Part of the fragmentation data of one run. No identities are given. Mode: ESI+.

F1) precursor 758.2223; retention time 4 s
msms <- data.frame(mzs = c(91.0571, 149.0447, 167.0552, 176.0491, 203.9537, 221.0844, 225.0428, 239.0950, 264.8589, 281.0513, 285.0091, 299.0617, 341.0177, 344.9765, 355.0699, 359.0285, 403.0577, 415.0373, 418.9971, 429.0892, 503.1076, 511.8864, 608.4631, 630.1868, 633.0853, 651.6619, 674.0485, 758.2241),
  intensities = c(134, 163, 369, 54, 69, 74, 182, 283, 55, 109, 101, 1000, 65, 113, 232, 586, 54, 312, 65, 224, 286, 58, 52, 51, 55, 54, 57, 137))

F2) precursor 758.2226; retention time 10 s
msms <- data.frame(mzs = c(91.0571, 93.9530, 99.9651, 104.8840, 106.9693, 133.0105, 149.0447, 167.0552, 174.2059, 221.0842, 225.0426, 229.2095, 239.0950, 261.0324, 261.8639, 281.0511, 285.0095, 299.0616, 332.0247, 344.9771, 355.0699, 359.0282, 413.9672, 415.0364, 429.0893, 503.1082, 544.2470, 758.2195),
  intensities = c(115, 30, 34, 34, 32, 42, 180, 238, 51, 156, 225, 55, 332, 48, 56, 233, 123, 1000, 60, 132, 257, 591, 57, 253, 311, 318, 56, 139))

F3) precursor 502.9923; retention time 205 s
msms <- data.frame(mzs = c(70.0649, 83.0488, 86.0961, 95.0489, 109.0281, 111.0438, 121.0648, 125.0594, 127.0386, 133.0647, 135.0801, 137.0595, 161.0596, 165.0544, 179.0700, 189.0550, 197.0810, 245.1169, 263.1276, 422.1163, 450.1476, 457.1532, 468.1202, 468.1572, 484.2085, 485.1097, 485.1542, 502.9930),
  intensities = c(418, 738, 761, 621, 553, 685, 440, 693, 380, 516, 737, 617, 742, 694, 747, 491, 394, 384, 625, 448, 586, 444, 925, 782, 408, 470, 1000, 379))

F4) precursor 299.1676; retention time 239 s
msms <- data.frame(mzs = c(81.0694, 93.0694, 95.0850, 105.0695, 107.0850, 109.0643, 109.1007, 119.0849, 121.0643, 121.1006, 123.1163, 131.0849, 143.0155, 147.0798, 163.0746, 173.1317, 175.0746, 179.0694, 193.0852, 196.0959, 197.0955, 211.1109, 225.1264, 239.1052, 253.0847, 253.1212, 281.1168, 299.1659),
  intensities = c(253, 211, 248, 124, 210, 108, 120, 145, 131, 120, 222, 128, 238, 110, 109, 224, 111, 110, 139, 131, 133, 170, 124, 149, 120, 205, 114, 1000))

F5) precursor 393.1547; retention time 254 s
msms <- data.frame(mzs = c(163.0750, 199.1116, 201.0905, 215.1064, 227.1064, 241.1217, 255.1013, 269.1168, 283.0964, 283.1327, 287.0912, 287.1274, 297.1118, 301.1431, 311.1273, 315.1219, 317.1493, 329.1021, 329.1380, 333.1332, 347.1125, 347.1496, 349.1750, 357.1332, 361.1385, 375.1077, 375.1458, 375.1551),
  intensities = c(364, 342, 385, 418, 425, 409, 404, 514, 393, 395, 446, 560, 398, 591, 524, 449, 619, 462, 842, 370, 607, 752, 528, 536, 591, 650, 1000, 806))

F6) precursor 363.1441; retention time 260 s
msms <- data.frame(mzs = c(159.0802, 171.1164, 187.1114, 199.1116, 201.0904, 205.0969, 213.1268, 215.1062, 229.0857, 229.1218, 243.1011, 243.1376, 253.1222, 255.1378, 257.1169, 271.0960, 271.1326, 275.1273, 281.1163, 285.1114, 299.1276, 303.1226, 317.1019, 317.1382, 327.1224, 331.1288, 345.1337, 345.1714),
  intensities = c(345, 344, 328, 330, 522, 335, 368, 455, 465, 480, 466, 324, 389, 359, 834, 371, 565, 390, 329, 386, 774, 637, 409, 967, 510, 369, 1000, 319))

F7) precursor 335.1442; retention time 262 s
msms <- data.frame(mzs = c(81.0696, 93.0696, 95.0852, 107.0853, 143.0159, 145.1010, 147.0802, 157.1009, 159.0801, 163.0751, 173.1322, 187.1115, 201.0908, 215.1063, 229.0856, 229.1220, 243.1011, 243.1376, 257.1168, 271.0961, 271.1326, 289.1066, 289.1433, 299.1671, 303.1337, 317.1018, 317.1384, 335.1453),
  intensities = c(109, 124, 108, 110, 109, 100, 101, 121, 111, 117, 149, 102, 163, 120, 121, 127, 134, 109, 109, 121, 179, 157, 159, 99, 131, 123, 156, 1000))

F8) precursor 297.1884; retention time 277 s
msms <- data.frame(mzs = c(67.0540, 81.0696, 95.0852, 107.0852, 109.1009, 119.0852, 135.0801, 159.0801, 163.0751, 173.0956, 177.0907, 191.0811, 191.1063, 201.0907, 205.0855, 219.0762, 219.1012, 223.1116, 233.1169, 237.1117, 237.1270, 237.1663, 251.1275, 265.0819, 269.1170, 279.0987, 279.1222, 297.1877),
  intensities = c(106, 130, 122, 87, 241, 95, 89, 98, 90, 94, 88, 163, 106, 95, 83, 173, 104, 89, 104, 84, 110, 95, 90, 177, 80, 130, 113, 1000))

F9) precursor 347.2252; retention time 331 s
msms <- data.frame(mzs = c(69.0695, 81.0694, 83.0850, 93.0694, 95.0850, 97.1006, 105.0694, 109.1007, 119.0850, 133.1006, 157.1004, 161.0956, 189.1631, 199.1111, 213.1265, 227.1058, 241.0849, 241.1214, 255.1006, 255.1367, 259.1318, 269.1159, 283.1316, 287.1267, 301.1420, 329.1371, 329.1736, 347.2240),
  intensities = c(70, 86, 77, 62, 126, 80, 70, 72, 127, 73, 64, 65, 71, 85, 73, 82, 67, 129, 78, 90, 73, 80, 107, 90, 163, 162, 84, 1000))

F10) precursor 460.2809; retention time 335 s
msms <- data.frame(mzs = c(109.0644, 123.0800, 135.0801, 165.0907, 173.0957, 191.1061, 221.1174, 227.1062, 315.1224, 347.1116, 347.1479, 365.1212, 375.1443, 379.1388, 393.1173, 393.1527, 397.1498, 407.1334, 407.1695, 414.1582, 418.2589, 424.1775, 425.1439, 425.1797, 442.1566, 442.1898, 442.2253, 460.2793),
  intensities = c(23, 21, 24, 20, 23, 22, 20, 19, 21, 19, 21, 19, 23, 30, 34, 32, 26, 19, 31, 20, 20, 22, 65, 49, 23, 38, 20, 1000))

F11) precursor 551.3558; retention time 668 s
msms <- data.frame(mzs = c(75.9271, 93.0694, 119.0855, 120.8358, 162.9487, 233.9287, 263.8943, 340.2809, 423.7356, 505.7737, 521.4374, 551.3553),
  intensities = c(29, 25, 44, 27, 31, 27, 28, 30, 29, 28, 31, 1000))

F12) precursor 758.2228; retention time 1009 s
msms <- data.frame(mzs = c(91.0570, 127.1605, 145.9430, 149.0446, 167.0552, 206.8531, 221.0839, 225.0429, 239.0948, 281.0510, 285.0100, 299.0616, 317.1270, 341.0178, 344.9764, 355.0702, 359.0287, 395.3004, 415.0365, 429.0884, 503.1079, 623.9092, 689.8409, 758.2204),
  intensities = c(128, 33, 37, 129, 228, 45, 159, 115, 240, 114, 93, 1000, 46, 78, 160, 245, 514, 47, 253, 225, 226, 48, 48, 59))

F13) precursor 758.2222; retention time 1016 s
msms <- data.frame(mzs = c(91.0571, 149.0448, 167.0551, 183.0741, 221.0843, 225.0430, 239.0948, 281.0505, 285.0093, 288.3353, 299.0616, 344.9771, 355.0701, 359.0285, 415.0360, 429.0877, 503.1077, 535.5083, 672.6812, 758.2184),
  intensities = c(122, 186, 246, 46, 125, 183, 247, 142, 124, 54, 1000, 181, 262, 455, 208, 232, 316, 56, 54, 124))

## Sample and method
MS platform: Orbitrap Fusion Lumos
Material: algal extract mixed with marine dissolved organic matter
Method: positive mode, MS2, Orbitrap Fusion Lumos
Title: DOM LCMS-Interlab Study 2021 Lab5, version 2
